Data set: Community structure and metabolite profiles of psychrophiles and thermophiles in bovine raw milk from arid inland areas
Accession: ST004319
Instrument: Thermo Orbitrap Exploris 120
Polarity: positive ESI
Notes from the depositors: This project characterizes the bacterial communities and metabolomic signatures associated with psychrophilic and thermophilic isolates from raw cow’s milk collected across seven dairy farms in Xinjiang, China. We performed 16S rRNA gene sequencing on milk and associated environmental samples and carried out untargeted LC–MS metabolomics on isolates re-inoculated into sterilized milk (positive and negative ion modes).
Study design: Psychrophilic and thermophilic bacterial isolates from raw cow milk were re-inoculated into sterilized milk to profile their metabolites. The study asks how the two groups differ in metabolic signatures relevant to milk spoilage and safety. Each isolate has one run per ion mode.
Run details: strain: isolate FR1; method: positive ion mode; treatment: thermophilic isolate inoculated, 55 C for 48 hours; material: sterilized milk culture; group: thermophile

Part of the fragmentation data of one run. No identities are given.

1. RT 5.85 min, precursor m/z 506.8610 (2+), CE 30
mz 343.7638 intensity 40; mz 349.1843 intensity 15; mz 365.7768 intensity 72; mz 366.2787 intensity 30;
mz 387.7903 intensity 49; mz 388.2905 intensity 18; mz 409.8028 intensity 30; mz 410.3060 intensity 18;
mz 431.8163 intensity 14; mz 506.8614 intensity 100; mz 620.5111 intensity 15; mz 664.5382 intensity 29;
mz 708.5631 intensity 19; mz 990.7328 intensity 19

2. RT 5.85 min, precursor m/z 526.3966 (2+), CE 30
mz 133.0864 intensity 33; mz 374.3286 intensity 38; mz 388.3434 intensity 41; mz 488.4312 intensity 37;
mz 532.4598 intensity 44; mz 576.4844 intensity 53; mz 620.5132 intensity 54; mz 664.5380 intensity 38;
mz 770.5992 intensity 31; mz 814.6271 intensity 66; mz 858.6528 intensity 100; mz 859.6555 intensity 50;
mz 902.6798 intensity 82; mz 903.6841 intensity 40

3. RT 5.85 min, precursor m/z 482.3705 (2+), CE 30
mz 133.0864 intensity 38; mz 374.3261 intensity 38; mz 388.3432 intensity 47; mz 400.3801 intensity 35;
mz 488.4311 intensity 43; mz 532.4622 intensity 33; mz 576.4863 intensity 31; mz 682.5483 intensity 28;
mz 726.5760 intensity 64; mz 770.6030 intensity 100; mz 771.6074 intensity 30; mz 814.6249 intensity 76;
mz 815.6316 intensity 35; mz 858.6542 intensity 33

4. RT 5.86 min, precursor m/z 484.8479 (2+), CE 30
mz 343.7638 intensity 41; mz 344.2651 intensity 12; mz 365.7765 intensity 62; mz 366.2778 intensity 23;
mz 387.7899 intensity 61; mz 388.2913 intensity 22; mz 409.8028 intensity 20; mz 484.8481 intensity 100;
mz 576.4819 intensity 12; mz 620.5130 intensity 11; mz 664.5366 intensity 25; mz 708.5684 intensity 11;
mz 946.7075 intensity 28; mz 947.7115 intensity 13

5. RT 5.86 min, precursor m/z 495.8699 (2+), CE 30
mz 374.3280 intensity 32; mz 444.4061 intensity 36; mz 488.4304 intensity 53; mz 532.4565 intensity 70;
mz 576.4846 intensity 85; mz 620.5123 intensity 65; mz 770.6078 intensity 39; mz 814.6255 intensity 80;
mz 815.6396 intensity 35; mz 858.6558 intensity 88; mz 859.6524 intensity 43; mz 902.6743 intensity 35;
mz 968.6904 intensity 100; mz 969.6970 intensity 68

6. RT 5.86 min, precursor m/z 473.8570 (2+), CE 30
mz 361.1943 intensity 36; mz 388.3440 intensity 47; mz 444.4070 intensity 40; mz 488.4321 intensity 66;
mz 532.4587 intensity 88; mz 576.4854 intensity 75; mz 620.5101 intensity 39; mz 726.5760 intensity 47;
mz 770.6006 intensity 81; mz 814.6279 intensity 89; mz 815.6310 intensity 37; mz 858.6540 intensity 42;
mz 924.6622 intensity 100; mz 925.6685 intensity 52

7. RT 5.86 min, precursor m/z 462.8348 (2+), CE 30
mz 119.0858 intensity 18; mz 120.0892 intensity 10; mz 343.7641 intensity 30; mz 344.2651 intensity 10;
mz 365.7771 intensity 69; mz 366.2796 intensity 26; mz 387.7904 intensity 46; mz 388.2911 intensity 18;
mz 409.8051 intensity 11; mz 462.8347 intensity 100; mz 664.5390 intensity 19; mz 708.5640 intensity 20;
mz 902.6830 intensity 23; mz 903.6843 intensity 12

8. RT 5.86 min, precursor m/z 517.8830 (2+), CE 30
mz 388.3442 intensity 37; mz 488.4329 intensity 49; mz 532.4618 intensity 54; mz 576.4834 intensity 64;
mz 577.4881 intensity 28; mz 620.5114 intensity 44; mz 664.5349 intensity 25; mz 814.6262 intensity 43;
mz 858.6465 intensity 71; mz 859.6766 intensity 27; mz 902.6943 intensity 70; mz 903.6957 intensity 27;
mz 1012.7161 intensity 100; mz 1013.7185 intensity 48

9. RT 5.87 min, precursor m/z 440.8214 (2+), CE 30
mz 312.3274 intensity 10; mz 343.7643 intensity 26; mz 344.2639 intensity 10; mz 365.7764 intensity 42;
mz 366.2784 intensity 16; mz 387.7893 intensity 23; mz 388.2899 intensity 12; mz 409.8055 intensity 13;
mz 440.8215 intensity 100; mz 525.2893 intensity 9; mz 569.3193 intensity 14; mz 664.5375 intensity 17;
mz 858.6548 intensity 23; mz 859.6541 intensity 10

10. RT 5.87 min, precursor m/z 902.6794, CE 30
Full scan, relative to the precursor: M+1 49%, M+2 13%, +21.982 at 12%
mz 488.4325 intensity 14; mz 532.4588 intensity 30; mz 545.2203 intensity 24; mz 546.2230 intensity 37;
mz 574.2187 intensity 15; mz 576.4849 intensity 43; mz 577.4882 intensity 10; mz 605.2414 intensity 17;
mz 606.2446 intensity 29; mz 620.5114 intensity 44; mz 621.5145 intensity 10; mz 664.5374 intensity 27;
mz 708.5638 intensity 12; mz 902.6802 intensity 100

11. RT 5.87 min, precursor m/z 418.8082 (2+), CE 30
mz 120.0893 intensity 8; mz 312.3268 intensity 27; mz 343.7654 intensity 14; mz 356.3523 intensity 14;
mz 365.7766 intensity 22; mz 366.2780 intensity 9; mz 387.7913 intensity 16; mz 400.3781 intensity 10;
mz 418.8089 intensity 100; mz 481.2639 intensity 9; mz 525.2921 intensity 21; mz 708.5657 intensity 11;
mz 814.6273 intensity 24; mz 815.6323 intensity 9

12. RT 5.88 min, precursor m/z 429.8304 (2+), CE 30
mz 346.2976 intensity 38; mz 360.3135 intensity 30; mz 374.3282 intensity 32; mz 388.3440 intensity 50;
mz 444.4066 intensity 73; mz 488.4320 intensity 85; mz 532.4587 intensity 47; mz 576.4848 intensity 33;
mz 638.5243 intensity 41; mz 682.5444 intensity 82; mz 683.5547 intensity 29; mz 726.5798 intensity 100;
mz 727.5787 intensity 40; mz 770.6047 intensity 41
